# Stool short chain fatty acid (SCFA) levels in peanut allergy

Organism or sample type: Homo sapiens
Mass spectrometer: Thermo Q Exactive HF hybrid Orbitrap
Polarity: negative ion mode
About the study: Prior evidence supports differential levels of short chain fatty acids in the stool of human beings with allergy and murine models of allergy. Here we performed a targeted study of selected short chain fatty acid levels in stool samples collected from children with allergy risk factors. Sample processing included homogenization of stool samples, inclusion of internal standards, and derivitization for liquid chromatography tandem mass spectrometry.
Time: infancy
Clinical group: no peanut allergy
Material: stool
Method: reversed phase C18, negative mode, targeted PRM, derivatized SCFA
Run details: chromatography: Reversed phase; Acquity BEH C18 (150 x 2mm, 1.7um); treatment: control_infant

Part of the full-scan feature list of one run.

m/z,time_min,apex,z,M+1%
164.0346,4.02,2.0e4,-,-
171.1019,4.02,1.8e4,-,-
163.0393,4.02,1.2e4,-,-
234.0520,4.03,9.9e3,-,-
324.9082,4.04,2.1e4,-,-
156.0658,4.04,2.1e4,-,-
179.8413,4.05,2.2e4,-,-
262.8587,4.05,2.1e4,-,-
388.8008,4.05,1.9e4,-,-
365.8147,4.05,1.9e4,-,-
258.8568,4.05,1.8e4,-,-
214.8590,4.05,1.8e4,-,-
335.8621,4.05,1.7e4,-,-
408.8424,4.05,1.5e4,-,-
279.8613,4.05,1.3e4,-,-
324.8465,4.05,1.2e4,-,-
199.8506,4.05,1.1e4,-,-
232.8586,4.05,1.1e4,-,-
191.8672,4.05,1.1e4,-,-
356.8245,4.05,1.0e4,-,-
259.8560,4.06,2.2e4,-,-
385.8337,4.06,2.1e4,-,-
189.8505,4.06,2.0e4,-,-
224.8611,4.06,2.0e4,-,-
266.8547,4.06,1.9e4,-,-
281.9143,4.06,1.9e4,-,-
446.7666,4.06,1.8e4,-,-
453.8214,4.06,1.8e4,-,-
397.8263,4.06,1.7e4,-,-
357.8390,4.06,1.7e4,-,-
171.9310,4.06,1.6e4,-,-
296.8200,4.06,1.6e4,-,-
363.8762,4.06,1.5e4,-,-
195.9271,4.06,1.5e4,-,-
304.8750,4.06,1.3e4,-,-
330.8262,4.06,1.1e4,-,-
200.8897,4.06,2.1e4,-,-
455.7871,4.06,2.1e4,-,-
268.8685,4.06,2.0e4,-,-
286.8414,4.06,1.9e4,-,-
164.8968,4.06,1.8e4,-,-
325.8680,4.06,1.7e4,-,-
354.8292,4.06,1.7e4,-,-
407.7815,4.06,1.7e4,-,-
334.8425,4.06,1.6e4,-,-
373.8483,4.06,1.6e4,-,-
308.8903,4.06,1.5e4,-,-
155.8647,4.06,1.4e4,-,-
226.9004,4.06,1.4e4,-,-
153.9324,4.06,1.3e4,-,-
312.8650,4.06,1.2e4,-,-
271.9246,4.07,1.9e4,-,-
319.8098,4.07,1.8e4,-,-
437.8141,4.07,1.4e4,-,-
268.8778,4.07,1.3e4,-,-
230.9087,4.07,1.2e4,-,-
183.9125,4.07,1.2e4,-,-
169.9067,4.07,1.2e4,-,-
214.8921,4.07,1.1e4,-,-
204.9365,4.08,1.8e4,-,-
392.8700,4.08,1.7e4,-,-
274.8590,4.08,1.6e4,-,-
242.8747,4.08,1.6e4,-,-
301.8239,4.08,1.3e4,-,-
408.8480,4.08,1.9e4,-,-
346.8674,4.08,1.8e4,-,-
207.9843,4.08,1.8e4,-,-
246.8956,4.08,1.4e4,-,-
349.9018,4.08,1.4e4,-,-
188.8655,4.08,1.3e4,-,-
336.8650,4.08,1.3e4,-,-
306.8593,4.09,2.2e4,-,-
320.8712,4.09,1.8e4,-,-
161.8932,4.09,1.7e4,-,-
204.8924,4.09,1.4e4,-,-
447.8272,4.09,1.2e4,-,-
387.8342,4.09,1.9e4,-,-
305.8853,4.09,1.8e4,-,-
267.9088,4.09,1.7e4,-,-
150.9335,4.09,1.7e4,-,-
186.8921,4.09,1.6e4,-,-
278.8533,4.10,2.0e4,-,-
195.9066,4.10,1.8e4,-,-
367.8153,4.10,1.7e4,-,-
213.8968,4.10,1.5e4,-,-
208.8368,4.10,1.4e4,-,-
211.9077,4.10,1.2e4,-,-
151.0391,4.10,1.5e4,-,-
358.8104,4.10,1.4e4,-,-
380.8459,4.10,1.2e4,-,-
321.9427,4.10,2.0e4,-,-
259.8162,4.10,2.0e4,-,-
325.9067,4.10,1.9e4,-,-
158.8922,4.10,1.9e4,-,-
273.9235,4.10,1.8e4,-,-
334.8699,4.10,1.5e4,-,-
219.9309,4.10,1.5e4,-,-
345.8941,4.10,1.4e4,-,-
219.8452,4.10,1.4e4,-,-
286.9124,4.10,1.4e4,-,-
371.8502,4.10,1.3e4,-,-
351.9011,4.10,1.3e4,-,-
334.8605,4.10,1.2e4,-,-
279.9021,4.10,1.1e4,-,-
439.8147,4.10,1.1e4,-,-
249.9188,4.10,1.1e4,-,-
287.9060,4.11,2.1e4,-,-
312.8883,4.11,1.9e4,-,-
248.9220,4.11,1.3e4,-,-
168.8355,4.11,1.2e4,-,-
237.9244,4.11,1.1e4,-,-
319.8891,4.11,1.1e4,-,-
314.8508,4.11,1.7e4,-,-
181.9313,4.11,1.7e4,-,-
458.8622,4.11,1.7e4,-,-
231.8536,4.11,1.5e4,-,-
451.8086,4.11,1.3e4,-,-
223.9020,4.12,2.1e4,-,-
321.9038,4.12,1.9e4,-,-
405.8766,4.12,1.4e4,-,-
247.8847,4.12,1.3e4,-,-
154.0137,4.12,1.0e4,-,-
418.8461,4.12,1.5e4,-,-
287.9161,4.12,1.4e4,-,-
172.8705,4.12,1.2e4,-,-
206.8398,4.12,1.2e4,-,-
170.8325,4.13,1.9e4,-,-
299.8508,4.13,1.8e4,-,-
304.9178,4.13,1.3e4,-,-
464.8788,4.13,1.5e4,-,-
414.7897,4.13,1.1e4,-,-
259.0138,4.13,1.0e4,-,-
189.8884,4.13,9.0e3,-,-
388.8006,4.14,1.5e4,-,-
344.8222,4.14,1.1e4,-,-
193.9262,4.14,1.8e4,-,-
235.9921,4.14,1.7e4,-,-
411.8938,4.14,1.6e4,-,-
161.9249,4.14,1.0e4,-,-
264.9286,4.14,9.4e3,-,-
383.8516,4.15,1.8e4,-,-
194.9267,4.15,1.2e4,-,-
341.9058,4.15,1.0e4,-,-
216.9091,4.15,1.4e4,-,-
154.9456,4.15,1.3e4,-,-
333.8980,4.15,1.2e4,-,-
200.9401,4.15,9.1e3,-,-
323.9006,4.15,2.0e4,-,-
269.9063,4.15,1.3e4,-,-
295.9054,4.15,1.3e4,-,-
244.9602,4.15,9.4e3,-,-
256.9208,4.15,9.2e3,-,-
316.8748,4.15,8.5e3,-,-
388.8915,4.16,1.7e4,-,-
355.8938,4.16,1.4e4,-,-
191.9310,4.16,1.3e4,-,-
240.1262,4.16,1.1e4,-,-
346.8021,4.16,1.1e4,-,-
284.9161,4.16,8.9e3,-,-
173.1176,4.16,8.2e3,-,-
403.8786,4.16,2.0e4,-,-
365.8893,4.16,1.8e4,-,-
369.9059,4.16,1.6e4,-,-
226.9002,4.16,1.4e4,-,-
226.8975,4.16,1.1e4,-,-
221.8422,4.16,1.0e4,-,-
377.8577,4.17,1.6e4,-,-
437.8489,4.17,1.6e4,-,-
290.9034,4.17,1.4e4,-,-
172.9290,4.17,1.2e4,-,-
455.8215,4.17,9.5e3,-,-
484.8348,4.17,8.9e3,-,-
391.8884,4.17,8.9e3,-,-
235.8615,4.17,2.1e4,-,-
492.8061,4.17,1.5e4,-,-
276.9223,4.17,1.3e4,-,-
411.8551,4.17,1.2e4,-,-
355.8556,4.17,1.1e4,-,-
279.9020,4.17,1.0e4,-,-
171.8313,4.18,1.6e4,-,-
211.8304,4.18,1.6e4,-,-
168.8355,4.18,1.2e4,-,-
333.8777,4.18,1.0e4,-,-
214.8921,4.18,9.1e3,-,-
359.8622,4.18,1.3e4,-,-
259.9095,4.18,1.2e4,-,-
228.9634,4.18,1.1e4,-,-
186.9387,4.18,1.0e4,-,-
187.0970,4.18,8.2e3,-,-
325.8625,4.19,1.8e4,-,-
236.9121,4.19,1.2e4,-,-
321.9117,4.19,1.0e4,-,-
204.9664,4.19,8.7e3,-,-
234.9341,4.19,7.8e3,-,-
282.8801,4.19,1.1e4,-,-
359.8528,4.19,1.5e4,-,-
160.9132,4.19,1.0e4,-,-
168.9470,4.19,9.1e3,-,-
216.8694,4.19,8.7e3,-,-
181.0160,4.19,8.6e3,-,-
235.9906,4.20,2.1e4,-,-
369.8611,4.20,1.5e4,-,-
345.8644,4.20,1.3e4,-,-
200.9859,4.20,8.9e3,-,-
176.9000,4.20,8.1e3,-,-
211.9078,4.20,8.1e3,-,-
242.8873,4.20,1.4e4,-,-
283.9470,4.20,1.3e4,-,-
274.8591,4.20,9.8e3,-,-
327.8598,4.21,1.1e4,-,-
391.8883,4.21,7.5e3,-,-
363.8698,4.21,2.0e4,-,-
267.8871,4.21,1.9e4,-,-
282.9538,4.21,1.7e4,-,-
240.1262,4.21,1.2e4,-,-
265.9278,4.21,1.1e4,-,-
353.8567,4.21,1.1e4,-,-
358.8104,4.21,9.6e3,-,-
157.0861,4.21,9.4e3,-,-
365.8492,4.21,8.8e3,-,-
171.8305,4.22,1.3e4,-,-
314.8508,4.22,1.2e4,-,-
393.8499,4.22,1.1e4,-,-
303.9500,4.22,9.3e3,-,-
237.9075,4.22,8.2e3,-,-
188.8654,4.22,6.9e3,-,-
295.8819,4.23,1.5e4,-,-
216.8984,4.24,1.4e4,-,-
299.8413,4.24,1.2e4,-,-
396.8822,4.24,1.1e4,-,-
255.0333,4.24,9.0e3,-,-
222.9059,4.24,1.6e4,-,-
341.9059,4.24,1.1e4,-,-
223.9178,4.24,9.4e3,-,-
172.9818,4.24,7.4e3,-,-
283.9294,4.24,1.2e4,-,-
249.9187,4.24,1.2e4,-,-
363.8933,4.24,8.3e3,-,-
228.9939,4.24,7.9e3,-,-
235.8616,4.25,1.9e4,-,-
188.8871,4.25,1.7e4,-,-
173.1176,4.25,7.0e3,-,-
191.9307,4.25,9.2e3,-,-
301.9344,4.26,1.6e4,-,-
387.8342,4.26,8.2e3,-,-
180.9119,4.26,9.9e3,-,-
316.8970,4.27,1.4e4,-,-
187.0970,4.27,1.0e4,-,-
281.8549,4.27,8.5e3,-,-
185.0062,4.27,8.3e3,-,-
210.9832,4.27,8.7e3,-,-
155.0453,4.27,8.1e3,-,-
172.8672,4.27,8.1e3,-,-
272.8805,4.28,1.1e4,-,-
255.9509,4.28,7.8e3,-,-
154.8976,4.28,1.7e4,-,-
216.0128,4.28,1.6e4,-,-
317.9515,4.28,1.2e4,-,-
154.0137,4.28,1.1e4,-,-
355.8555,4.28,1.0e4,-,-
265.9278,4.28,1.0e4,-,-
342.9477,4.28,8.6e3,-,-
221.8422,4.28,8.1e3,-,-
195.9241,4.28,7.9e3,-,-
342.8434,4.28,9.9e3,-,-
300.9193,4.28,9.3e3,-,-
181.0157,4.28,9.0e3,-,-
373.9054,4.28,8.7e3,-,-
168.9481,4.28,8.5e3,-,-
437.8312,4.28,8.3e3,-,-
369.9220,4.28,8.0e3,-,-
298.9401,4.28,8.0e3,-,-
159.9644,4.29,1.8e4,-,-
244.9602,4.29,1.3e4,-,-
160.9130,4.29,1.1e4,-,-
180.9118,4.29,9.9e3,-,-
310.8875,4.29,9.7e3,-,-
292.8704,4.29,8.5e3,-,-
237.1072,4.29,7.5e3,-,-
325.9065,4.29,8.8e3,-,-
202.9605,4.29,8.5e3,-,-
358.8104,4.29,7.1e3,-,-
223.9020,4.30,2.1e4,-,-
171.8311,4.30,1.4e4,-,-
192.8899,4.30,9.3e3,-,-
200.9858,4.30,9.2e3,-,-
429.8599,4.30,1.8e4,-,-
174.9140,4.30,1.4e4,-,-
237.8974,4.31,1.7e4,-,-
272.8899,4.31,1.5e4,-,-
191.9309,4.31,1.1e4,-,-
353.8561,4.31,9.6e3,-,-
244.8998,4.31,9.1e3,-,-
345.8940,4.31,9.1e3,-,-
266.9098,4.31,7.4e3,-,-
186.1130,4.31,8.6e3,-,-
421.8434,4.31,6.6e3,-,-
157.0861,4.32,9.9e3,-,-
464.8788,4.32,9.0e3,-,-
320.9038,4.32,2.0e4,-,-
319.9837,4.32,1.4e4,-,-
238.8897,4.32,1.0e4,-,-
234.9340,4.32,7.8e3,-,-
273.8847,4.32,7.3e3,-,-
235.9903,4.33,2.0e4,-,-
154.8976,4.33,1.8e4,-,-
185.0425,4.33,1.5e4,-,-
166.9425,4.33,1.2e4,-,-
298.9425,4.33,1.0e4,-,-
172.8295,4.33,1.0e4,-,-
169.9067,4.33,9.2e3,-,-
244.9854,4.33,9.1e3,-,-
172.9818,4.33,8.0e3,-,-
185.9155,4.33,7.8e3,-,-
155.0453,4.33,7.5e3,-,-
171.8311,4.34,1.5e4,-,-
187.0137,4.34,1.4e4,-,-
156.9867,4.34,1.0e4,-,-
265.9278,4.34,9.9e3,-,-
389.8918,4.34,9.8e3,-,-
405.8767,4.34,9.7e3,-,-
200.9858,4.34,7.9e3,-,-
150.9335,4.34,7.8e3,-,-
173.1176,4.34,7.4e3,-,-
186.8874,4.34,7.2e3,-,-
258.8823,4.34,6.7e3,-,-
370.8868,4.34,1.6e4,-,-
208.9828,4.34,1.1e4,-,-
359.8623,4.34,9.9e3,-,-
181.0160,4.34,8.9e3,-,-
384.8847,4.34,8.2e3,-,-
362.9028,4.35,1.0e4,-,-
244.8993,4.35,8.4e3,-,-
172.9289,4.35,8.0e3,-,-
308.8902,4.35,1.0e4,-,-
207.9184,4.36,1.5e4,-,-
165.0549,4.36,1.4e4,-,-
174.0013,4.36,1.2e4,-,-
200.9401,4.36,1.0e4,-,-
191.9306,4.36,9.2e3,-,-
332.9322,4.36,8.5e3,-,-
415.8672,4.36,6.5e3,-,-
174.9140,4.37,1.5e4,-,-
207.8774,4.37,1.2e4,-,-
371.8502,4.37,9.9e3,-,-
391.8883,4.37,8.4e3,-,-
327.8599,4.37,8.3e3,-,-
214.8921,4.37,7.5e3,-,-
445.8548,4.37,6.8e3,-,-
333.8985,4.37,1.6e4,-,-
224.9127,4.37,1.3e4,-,-
282.8801,4.37,7.7e3,-,-
268.9208,4.37,7.0e3,-,-
321.9117,4.38,1.1e4,-,-
164.0345,4.38,9.6e3,-,-
325.9067,4.38,7.9e3,-,-
235.8630,4.39,1.4e4,-,-
174.9974,4.39,1.3e4,-,-
395.9088,4.39,7.6e3,-,-
303.9321,4.39,7.1e3,-,-
235.9919,4.39,1.6e4,-,-
290.8736,4.39,8.8e3,-,-
299.8278,4.39,8.4e3,-,-
324.9427,4.39,8.3e3,-,-
243.9262,4.39,8.1e3,-,-
172.9289,4.39,7.8e3,-,-
284.9065,4.39,7.0e3,-,-
171.0267,4.40,1.5e4,-,-
317.9514,4.40,1.1e4,-,-
417.9253,4.40,1.1e4,-,-
256.8951,4.40,1.1e4,-,-
237.9074,4.40,1.0e4,-,-
276.9223,4.40,8.8e3,-,-
154.0137,4.40,7.6e3,-,-
255.9510,4.40,5.9e3,-,-
183.0268,4.40,1.8e4,-,-
196.9463,4.40,1.7e4,-,-
264.9286,4.40,1.0e4,-,-
221.8422,4.40,6.1e3,-,-
323.9094,4.41,7.8e3,-,-
171.8312,4.41,2.1e4,-,-
235.8607,4.41,1.8e4,-,-
194.9267,4.41,8.5e3,-,-
168.9482,4.42,7.4e3,-,-
492.8060,4.42,8.4e3,-,-
186.8874,4.43,7.7e3,-,-
207.9756,4.43,7.6e3,-,-
181.9168,4.43,2.0e4,-,-
249.9346,4.43,1.4e4,-,-
353.8568,4.43,8.9e3,-,-
247.8847,4.43,8.6e3,-,-
168.8355,4.43,9.0e3,-,-
200.9858,4.43,8.7e3,-,-
191.9308,4.43,8.3e3,-,-
345.9019,4.43,8.2e3,-,-
393.8498,4.43,8.1e3,-,-
259.0138,4.44,1.3e4,-,-
298.9436,4.44,1.1e4,-,-
156.9867,4.44,1.0e4,-,-
284.8863,4.44,8.4e3,-,-
